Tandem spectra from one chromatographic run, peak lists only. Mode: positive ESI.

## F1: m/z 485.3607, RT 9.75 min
#Peak m/z  I(rel)
120.074  4
127.109  4
144.136  6
321.275  11
437.311  5
467.355  4
468.352  5
482.373  11
483.380  30
485.359  100

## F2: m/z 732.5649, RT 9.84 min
#Peak m/z  I(rel)
223.050  2
339.219  4
357.231  3
376.274  20
376.775  5
379.281  100
380.284  17
554.420  14
554.920  11
555.423  3

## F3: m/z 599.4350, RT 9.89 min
#Peak m/z  I(rel)
258.124  5
259.169  6
319.191  6
337.205  100
338.213  14
352.253  5
355.216  22
376.783  6
385.261  7
599.428  20

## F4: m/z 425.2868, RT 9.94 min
#Peak m/z  I(rel)
175.149  1
177.165  1
189.163  1
193.157  1
201.164  2
203.180  1
215.180  2
409.347  5
410.346  1
425.287  100

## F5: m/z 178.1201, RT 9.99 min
#Peak m/z  I(rel)
102.054  12
114.093  10
119.045  18
159.122  5
178.124  100

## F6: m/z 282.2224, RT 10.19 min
#Peak m/z  I(rel)
111.119  12
134.095  55
135.098  25
138.134  13
150.025  13
154.127  15
181.158  14
184.087  18
245.225  13
282.222  100

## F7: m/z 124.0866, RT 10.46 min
#Peak m/z  I(rel)
81.067  10
124.087  100

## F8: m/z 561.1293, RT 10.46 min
#Peak m/z  I(rel)
216.141  4
281.270  4
283.260  6
526.629  4
558.416  5
559.127  100
559.352  4
559.399  5
559.518  6
561.126  39

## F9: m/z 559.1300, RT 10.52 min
#Peak m/z  I(rel)
133.103  8
145.049  14
209.181  8
217.192  11
412.374  12
556.413  8
557.278  9
557.368  10
557.415  15
559.133  100

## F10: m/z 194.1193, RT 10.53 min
#Peak m/z  I(rel)
135.043  14
194.118  100

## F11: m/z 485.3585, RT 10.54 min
#Peak m/z  I(rel)
140.076  3
313.269  6
335.010  4
359.262  3
443.266  5
465.326  4
482.363  6
483.347  77
483.389  25
485.360  100

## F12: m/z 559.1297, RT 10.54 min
#Peak m/z  I(rel)
85.027  5
157.127  4
189.165  5
217.192  5
227.040  4
373.123  4
412.366  8
557.388  5
557.463  4
559.129  100

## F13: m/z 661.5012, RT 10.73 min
#Peak m/z  I(rel)
229.202  7
337.234  42
338.239  10
347.254  22
439.199  8
469.766  7
658.471  21
659.374  9
659.477  38
661.497  100

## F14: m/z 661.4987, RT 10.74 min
#Peak m/z  I(rel)
323.269  5
337.236  35
338.234  7
347.256  6
439.208  6
524.490  7
658.429  5
658.483  14
659.498  25
661.502  100

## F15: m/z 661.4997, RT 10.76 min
#Peak m/z  I(rel)
313.297  5
337.235  96
338.241  18
347.256  30
515.241  5
642.489  5
658.484  14
659.402  8
659.480  34
661.499  100

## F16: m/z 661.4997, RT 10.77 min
#Peak m/z  I(rel)
337.233  56
338.235  9
339.240  2
347.255  17
348.256  3
355.271  2
641.382  2
658.462  5
659.486  7
661.502  100

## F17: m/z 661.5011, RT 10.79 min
#Peak m/z  I(rel)
337.235  57
338.238  11
347.191  1
347.257  15
348.262  3
524.513  2
551.329  1
658.476  2
659.450  3
661.502  100

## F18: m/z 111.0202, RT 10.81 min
#Peak m/z  I(rel)
88.005  51
89.001  38
93.003  39
97.007  100
98.006  32
100.013  72
106.012  80
107.012  32
109.009  39

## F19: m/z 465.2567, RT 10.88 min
#Peak m/z  I(rel)
187.104  9
216.139  16
228.139  10
248.106  15
263.124  18
409.200  13
416.236  13
431.267  44
432.278  9
465.257  100

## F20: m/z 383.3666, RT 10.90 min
#Peak m/z  I(rel)
133.102  28
161.130  38
175.147  20
186.232  27
203.182  54
215.179  24
247.030  23
257.227  22
359.186  23
381.294  100

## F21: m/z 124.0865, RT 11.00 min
#Peak m/z  I(rel)
115.966  5
124.087  100

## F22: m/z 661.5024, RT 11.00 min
#Peak m/z  I(rel)
337.234  7
363.246  3
522.493  8
523.489  2
524.498  5
525.518  3
658.451  5
659.413  2
659.485  9
661.499  100

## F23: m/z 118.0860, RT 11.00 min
#Peak m/z  I(rel)
117.961  15
118.086  100

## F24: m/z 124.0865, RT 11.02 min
#Peak m/z  I(rel)
123.053  7
123.090  8
123.964  2
124.039  22
124.087  100

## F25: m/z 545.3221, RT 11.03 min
#Peak m/z  I(rel)
107.124  8
114.067  9
161.015  6
320.168  7
360.240  6
403.247  5
486.280  5
542.433  6
543.385  27
545.326  100

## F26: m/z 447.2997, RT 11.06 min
#Peak m/z  I(rel)
165.093  14
231.149  20
245.163  12
427.361  18
428.366  15
429.366  13
430.276  12
432.269  10
445.270  16
447.299  100

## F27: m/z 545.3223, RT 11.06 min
#Peak m/z  I(rel)
215.134  22
236.928  15
239.125  15
294.188  16
333.273  25
524.696  17
543.316  19
543.358  27
543.397  36
545.330  100

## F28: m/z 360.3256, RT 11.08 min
#Peak m/z  I(rel)
105.071  21
122.094  17
178.974  8
184.076  7
216.970  7
247.085  8
266.260  13
269.119  10
316.175  10
360.325  100

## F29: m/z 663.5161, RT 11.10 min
#Peak m/z  I(rel)
337.239  10
383.142  8
507.497  11
522.490  43
523.492  20
524.501  28
597.424  19
660.490  16
661.501  100
663.514  82

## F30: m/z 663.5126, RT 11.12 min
#Peak m/z  I(rel)
312.297  10
363.252  13
496.264  10
522.489  40
524.491  14
597.422  11
660.483  21
661.413  13
661.504  93
663.520  100

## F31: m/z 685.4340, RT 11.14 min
#Peak m/z  I(rel)
161.131  4
256.111  4
296.268  4
325.266  5
530.300  5
545.456  6
587.405  5
677.117  5
683.505  8
685.434  100

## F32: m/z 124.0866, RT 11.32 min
#Peak m/z  I(rel)
123.068  7
123.091  24
124.040  22
124.087  100

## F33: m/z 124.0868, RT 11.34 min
#Peak m/z  I(rel)
123.096  15
123.140  3
124.037  10
124.087  100

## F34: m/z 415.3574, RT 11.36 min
#Peak m/z  I(rel)
175.098  8
177.130  9
257.187  10
290.256  8
317.220  8
373.318  8
374.220  9
397.344  25
413.277  12
415.355  100

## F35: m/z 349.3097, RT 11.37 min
#Peak m/z  I(rel)
85.102  10
170.158  8
198.189  9
200.096  10
233.110  8
303.147  13
304.265  8
347.219  10
347.263  13
349.307  100

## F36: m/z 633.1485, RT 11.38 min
#Peak m/z  I(rel)
216.133  2
297.084  2
357.067  3
372.109  3
373.099  4
494.484  2
629.453  2
630.425  2
631.442  4
633.150  100

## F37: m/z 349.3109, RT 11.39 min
#Peak m/z  I(rel)
88.112  11
111.041  12
151.113  12
156.138  11
220.036  16
221.107  10
247.244  9
304.270  12
311.291  10
349.316  100

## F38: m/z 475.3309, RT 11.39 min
#Peak m/z  I(rel)
215.129  9
219.016  4
228.139  9
258.184  100
259.182  11
260.193  5
317.196  5
387.223  6
473.318  10
473.358  12

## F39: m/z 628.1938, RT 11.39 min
#Peak m/z  I(rel)
223.065  67
225.046  55
267.000  31
285.011  44
299.060  32
300.061  34
355.068  78
356.063  37
371.102  100
372.103  28

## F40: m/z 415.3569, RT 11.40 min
#Peak m/z  I(rel)
97.103  12
131.086  11
157.100  12
187.159  13
217.092  13
379.338  13
403.720  16
413.261  13
413.312  14
415.362  100

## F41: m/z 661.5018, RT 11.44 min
#Peak m/z  I(rel)
117.092  1
132.091  1
299.225  1
363.247  2
439.203  2
495.275  2
559.367  2
658.478  3
659.486  14
661.501  100

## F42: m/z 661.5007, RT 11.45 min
#Peak m/z  I(rel)
264.300  1
334.233  1
363.255  1
495.261  1
522.494  2
547.349  1
658.159  1
658.472  6
659.484  12
661.504  100

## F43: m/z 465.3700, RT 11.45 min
#Peak m/z  I(rel)
107.090  4
155.014  3
295.978  3
329.254  3
385.307  3
436.151  2
463.272  3
463.316  5
463.360  21
465.370  100

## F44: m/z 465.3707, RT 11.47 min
#Peak m/z  I(rel)
123.081  4
171.062  5
176.043  5
227.994  4
245.171  4
333.229  4
452.087  6
463.308  16
463.355  35
465.369  100

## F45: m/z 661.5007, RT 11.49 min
#Peak m/z  I(rel)
109.101  2
209.197  2
317.214  2
360.215  2
363.256  3
551.330  3
604.751  2
658.473  3
659.487  12
661.499  100

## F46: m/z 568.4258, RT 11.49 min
#Peak m/z  I(rel)
119.087  18
143.085  8
145.099  19
171.119  9
173.133  9
186.138  7
211.153  8
476.367  25
566.559  10
568.428  100

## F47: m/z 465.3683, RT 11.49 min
#Peak m/z  I(rel)
114.100  3
173.096  3
238.197  4
344.134  4
351.073  3
355.216  3
400.226  4
435.864  3
463.363  17
465.371  100

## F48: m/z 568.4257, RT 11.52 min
#Peak m/z  I(rel)
133.100  9
145.102  12
173.131  11
223.148  10
264.270  18
323.234  9
476.361  20
565.445  10
566.556  11
568.428  100

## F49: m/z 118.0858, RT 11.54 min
#Peak m/z  I(rel)
94.932  12
118.088  100

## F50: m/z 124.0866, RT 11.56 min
#Peak m/z  I(rel)
83.058  2
124.086  100

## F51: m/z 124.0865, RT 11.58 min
#Peak m/z  I(rel)
115.961  6
124.086  100

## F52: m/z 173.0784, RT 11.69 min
#Peak m/z  I(rel)
130.058  11
131.058  11
132.071  8
132.102  8
151.939  11
173.079  100

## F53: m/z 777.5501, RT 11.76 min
#Peak m/z  I(rel)
126.133  12
182.131  12
184.072  49
198.976  15
365.274  12
391.284  11
632.503  10
775.404  16
775.524  18
777.551  100

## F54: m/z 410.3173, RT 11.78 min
#Peak m/z  I(rel)
135.113  34
150.066  27
151.077  100
152.081  25
159.113  31
177.165  20
184.022  21
353.262  29
360.804  20
410.321  96

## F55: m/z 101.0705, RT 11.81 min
#Peak m/z  I(rel)
89.002  9
101.071  100

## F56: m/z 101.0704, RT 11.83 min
#Peak m/z  I(rel)
98.007  8
101.071  100

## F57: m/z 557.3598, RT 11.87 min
#Peak m/z  I(rel)
147.121  10
175.142  9
257.991  7
333.179  8
377.163  7
406.158  7
419.225  10
420.227  11
486.366  9
557.362  100

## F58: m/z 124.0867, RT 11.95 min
#Peak m/z  I(rel)
116.968  4
124.086  100

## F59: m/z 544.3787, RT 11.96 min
#Peak m/z  I(rel)
172.082  5
186.092  7
188.108  7
201.113  57
202.119  10
216.139  100
217.142  26
541.382  8
541.422  6
544.377  9

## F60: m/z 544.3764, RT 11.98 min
#Peak m/z  I(rel)
145.097  4
201.116  22
215.113  6
216.106  6
216.139  100
217.144  15
234.154  4
465.704  4
541.472  4
541.535  9

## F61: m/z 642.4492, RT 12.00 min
#Peak m/z  I(rel)
321.237  25
322.249  11
347.255  100
348.256  9
349.263  5
609.411  6
624.460  6
639.457  8
640.451  5
642.450  10

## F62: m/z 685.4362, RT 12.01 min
#Peak m/z  I(rel)
81.032  8
184.073  9
280.253  7
347.162  7
362.240  6
548.505  8
682.488  7
682.981  7
683.483  18
685.438  100

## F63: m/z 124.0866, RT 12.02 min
#Peak m/z  I(rel)
123.090  17
123.963  5
124.041  26
124.087  100

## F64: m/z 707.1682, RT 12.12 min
#Peak m/z  I(rel)
267.176  2
287.013  1
356.068  1
357.063  1
372.099  2
446.135  2
447.109  2
703.502  2
705.475  2
707.167  100

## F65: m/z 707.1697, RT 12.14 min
#Peak m/z  I(rel)
184.075  2
225.046  3
355.070  3
357.068  2
373.104  2
566.562  2
567.561  2
703.490  2
705.504  2
707.168  100

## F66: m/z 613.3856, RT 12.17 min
#Peak m/z  I(rel)
205.105  4
277.137  10
387.331  4
399.310  5
477.315  4
571.378  7
610.366  7
611.417  4
611.502  4
613.385  100

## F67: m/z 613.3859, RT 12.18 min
#Peak m/z  I(rel)
188.159  4
335.221  5
371.439  5
423.366  6
508.921  4
571.378  8
572.384  4
611.447  9
611.491  5
613.385  100

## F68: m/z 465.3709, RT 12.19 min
#Peak m/z  I(rel)
121.100  16
159.119  14
177.032  14
208.090  16
225.071  13
396.279  12
428.035  13
462.452  15
463.342  20
465.364  100

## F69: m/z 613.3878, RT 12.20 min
#Peak m/z  I(rel)
277.148  5
400.287  6
418.721  4
503.317  5
527.363  5
571.369  6
590.314  5
610.445  5
611.388  7
613.384  100

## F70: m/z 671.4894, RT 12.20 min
#Peak m/z  I(rel)
164.006  9
358.258  11
375.234  9
430.091  14
629.405  10
667.523  11
668.511  9
669.449  16
669.499  16
671.482  100

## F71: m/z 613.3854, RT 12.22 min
#Peak m/z  I(rel)
89.059  16
109.110  14
175.144  10
256.188  11
326.138  10
508.423  10
610.403  11
611.432  21
611.486  14
613.385  100

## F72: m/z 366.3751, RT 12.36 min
#Peak m/z  I(rel)
105.022  10
125.136  9
156.137  14
184.894  19
254.248  10
298.311  13
349.365  26
350.356  10
364.308  12
366.377  100

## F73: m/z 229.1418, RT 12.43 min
#Peak m/z  I(rel)
117.069  6
149.069  11
163.000  10
163.967  9
176.094  6
185.888  14
186.961  7
186.984  6
217.016  9
229.142  100

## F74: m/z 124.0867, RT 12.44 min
#Peak m/z  I(rel)
83.055  3
124.086  100

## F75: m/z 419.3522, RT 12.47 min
#Peak m/z  I(rel)
90.975  17
108.963  13
125.060  10
149.097  10
153.031  12
153.055  100
190.898  12
303.312  15
400.357  10
419.357  67

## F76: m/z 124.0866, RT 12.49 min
#Peak m/z  I(rel)
117.926  4
124.086  100

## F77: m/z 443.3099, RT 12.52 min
#Peak m/z  I(rel)
97.103  9
104.994  28
109.097  5
165.087  8
174.026  9
175.036  5
375.330  7
441.235  5
441.301  8
443.310  100

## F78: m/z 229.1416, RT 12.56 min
#Peak m/z  I(rel)
115.856  15
119.977  7
124.093  14
154.038  8
184.893  8
211.123  9
229.139  100

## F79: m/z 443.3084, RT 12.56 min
#Peak m/z  I(rel)
104.993  10
107.085  9
137.134  7
148.121  7
163.078  8
179.141  9
284.811  7
441.297  12
441.330  18
443.312  100

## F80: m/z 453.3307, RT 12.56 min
#Peak m/z  I(rel)
77.040  7
169.071  7
187.038  13
347.130  8
365.185  7
395.092  11
421.373  8
451.326  7
451.372  16
453.335  100

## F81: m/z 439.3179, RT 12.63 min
#Peak m/z  I(rel)
137.138  18
172.980  14
173.022  11
229.122  14
268.971  16
368.171  17
374.216  12
381.367  14
395.724  11
439.322  100

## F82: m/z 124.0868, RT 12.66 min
#Peak m/z  I(rel)
78.030  2
124.086  100

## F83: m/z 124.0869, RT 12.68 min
#Peak m/z  I(rel)
83.061  2
124.086  100

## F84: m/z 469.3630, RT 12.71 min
#Peak m/z  I(rel)
101.068  8
176.111  10
188.103  11
201.113  40
216.137  71
217.137  7
352.176  10
466.533  57
467.532  19
469.368  100

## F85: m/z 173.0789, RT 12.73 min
#Peak m/z  I(rel)
84.047  10
130.062  22
173.080  100

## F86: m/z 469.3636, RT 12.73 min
#Peak m/z  I(rel)
172.076  12
185.894  9
187.104  9
201.118  19
216.138  100
217.133  7
302.094  7
466.533  35
467.544  13
469.366  71

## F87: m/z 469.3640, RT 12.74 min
#Peak m/z  I(rel)
188.105  27
190.116  11
201.117  41
202.121  13
216.138  100
217.141  12
379.388  9
466.531  51
467.525  11
469.363  71

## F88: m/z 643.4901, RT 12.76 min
#Peak m/z  I(rel)
204.103  12
237.080  8
266.247  8
294.244  17
335.216  10
363.250  13
623.495  8
640.468  28
641.471  28
643.490  100

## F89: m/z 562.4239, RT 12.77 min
#Peak m/z  I(rel)
280.102  10
282.276  22
308.129  28
364.192  14
462.314  8
542.518  9
546.398  10
547.405  9
559.390  20
562.424  100

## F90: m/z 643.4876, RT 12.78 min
#Peak m/z  I(rel)
148.141  9
218.116  7
294.243  11
322.200  7
363.255  23
365.261  6
381.273  7
640.408  6
641.475  17
643.489  100

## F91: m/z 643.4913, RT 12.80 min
#Peak m/z  I(rel)
223.132  14
237.218  10
294.240  18
363.252  24
364.253  13
528.363  11
640.492  15
641.468  29
641.548  8
643.487  100

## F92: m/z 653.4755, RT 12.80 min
#Peak m/z  I(rel)
164.920  7
233.100  6
317.205  9
373.246  7
509.472  12
650.474  8
650.572  10
651.456  15
651.570  7
653.478  100

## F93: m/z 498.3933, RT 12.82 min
#Peak m/z  I(rel)
162.882  9
173.082  9
188.039  21
201.117  38
216.140  100
217.142  24
233.096  10
284.816  14
300.277  9
454.329  12

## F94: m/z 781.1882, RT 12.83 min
#Peak m/z  I(rel)
184.074  13
287.002  4
355.077  4
357.069  4
371.102  4
373.099  5
777.585  10
778.590  4
779.540  9
781.185  100

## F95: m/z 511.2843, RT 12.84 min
#Peak m/z  I(rel)
142.938  100
148.038  5
468.307  5
469.299  5
508.309  6
508.464  6
508.570  7
508.859  5
509.339  6
511.289  34

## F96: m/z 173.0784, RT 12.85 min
#Peak m/z  I(rel)
130.061  25
173.077  100

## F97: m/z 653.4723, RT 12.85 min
#Peak m/z  I(rel)
299.203  5
317.208  6
396.422  5
599.526  5
632.303  4
651.369  5
651.404  5
651.445  10
651.498  5
653.476  100

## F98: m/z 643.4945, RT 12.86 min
#Peak m/z  I(rel)
145.061  36
237.227  36
267.250  30
284.818  33
294.245  100
381.275  41
399.282  49
623.505  73
624.508  30
641.505  63

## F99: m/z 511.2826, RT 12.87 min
#Peak m/z  I(rel)
109.099  9
136.039  7
142.938  100
144.934  14
227.134  6
257.271  7
394.874  5
425.731  7
509.536  6
511.283  15

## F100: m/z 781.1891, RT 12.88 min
#Peak m/z  I(rel)
184.074  16
299.098  9
351.748  9
358.080  11
462.265  11
494.994  13
777.506  13
777.605  15
779.607  17
781.190  100

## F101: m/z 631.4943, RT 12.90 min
#Peak m/z  I(rel)
353.212  4
359.214  4
371.109  4
394.270  4
483.362  3
610.526  5
628.503  10
629.433  6
629.514  21
631.496  100

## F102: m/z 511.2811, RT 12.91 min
#Peak m/z  I(rel)
142.939  100
144.939  8
146.108  7
179.063  9
273.256  7
301.154  8
421.302  8
447.360  9
508.549  14
511.280  33

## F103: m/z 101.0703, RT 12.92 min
#Peak m/z  I(rel)
89.879  4
99.006  8
101.071  100

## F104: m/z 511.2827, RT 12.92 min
#Peak m/z  I(rel)
142.938  100
160.950  15
188.106  7
190.901  10
205.124  7
215.132  8
265.267  7
485.352  7
499.304  12
511.280  15

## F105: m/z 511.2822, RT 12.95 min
#Peak m/z  I(rel)
93.070  10
142.939  100
152.115  12
339.287  8
354.816  8
492.490  10
507.816  8
508.541  11
509.578  11
511.285  22

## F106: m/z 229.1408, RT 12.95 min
#Peak m/z  I(rel)
119.975  5
142.991  5
145.952  5
148.087  5
184.888  8
186.974  6
187.969  5
190.901  6
206.983  3
229.142  100

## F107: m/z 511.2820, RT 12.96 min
#Peak m/z  I(rel)
142.939  100
147.117  7
163.098  8
178.063  13
184.894  7
250.248  8
365.393  6
447.423  7
490.302  8
511.276  30

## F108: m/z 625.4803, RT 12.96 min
#Peak m/z  I(rel)
130.082  11
135.119  7
319.231  8
457.332  14
490.003  7
620.369  11
622.430  18
622.532  8
623.471  31
625.478  100

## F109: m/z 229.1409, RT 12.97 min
#Peak m/z  I(rel)
80.946  6
110.071  6
131.054  6
133.953  6
133.978  8
145.956  13
148.087  7
163.967  10
186.948  8
229.142  100

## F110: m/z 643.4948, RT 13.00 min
#Peak m/z  I(rel)
142.939  12
254.970  9
294.243  13
363.253  39
364.252  24
381.271  20
640.513  11
641.467  20
641.522  16
643.493  100

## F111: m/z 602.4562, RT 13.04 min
#Peak m/z  I(rel)
240.257  8
293.136  9
307.115  8
322.153  11
474.304  11
516.345  9
523.297  9
599.460  9
600.467  14
602.457  100

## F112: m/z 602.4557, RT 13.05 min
#Peak m/z  I(rel)
173.134  7
321.140  6
322.148  7
348.166  6
363.186  7
390.203  9
475.289  7
599.454  19
600.474  26
602.456  100

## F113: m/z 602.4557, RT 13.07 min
#Peak m/z  I(rel)
309.135  7
321.140  13
323.146  8
334.144  10
363.174  8
446.272  12
599.464  31
599.510  8
600.462  22
602.458  100

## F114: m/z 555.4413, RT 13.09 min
#Peak m/z  I(rel)
142.939  39
162.903  6
253.212  9
326.304  6
511.288  13
512.285  8
536.516  20
553.351  17
553.408  6
555.436  100

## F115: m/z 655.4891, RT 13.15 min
#Peak m/z  I(rel)
106.049  5
251.241  4
308.263  7
366.218  4
375.249  8
637.515  9
639.519  6
652.515  5
653.477  9
655.491  100

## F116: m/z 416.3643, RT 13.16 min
#Peak m/z  I(rel)
138.066  8
150.071  16
151.077  56
152.078  12
177.086  5
191.104  11
205.121  8
238.010  5
324.320  6
416.364  100

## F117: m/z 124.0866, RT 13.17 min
#Peak m/z  I(rel)
107.057  1
124.087  100

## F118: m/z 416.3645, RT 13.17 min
#Peak m/z  I(rel)
149.027  9
150.068  40
151.074  45
152.084  16
163.084  10
177.087  8
191.108  15
205.125  10
277.065  8
416.363  100

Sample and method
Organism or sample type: Mus musculus
Instrument: maXis
Preparation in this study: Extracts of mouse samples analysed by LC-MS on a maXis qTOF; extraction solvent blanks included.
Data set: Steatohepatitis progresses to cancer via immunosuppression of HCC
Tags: HCC, NAFLD, NASH
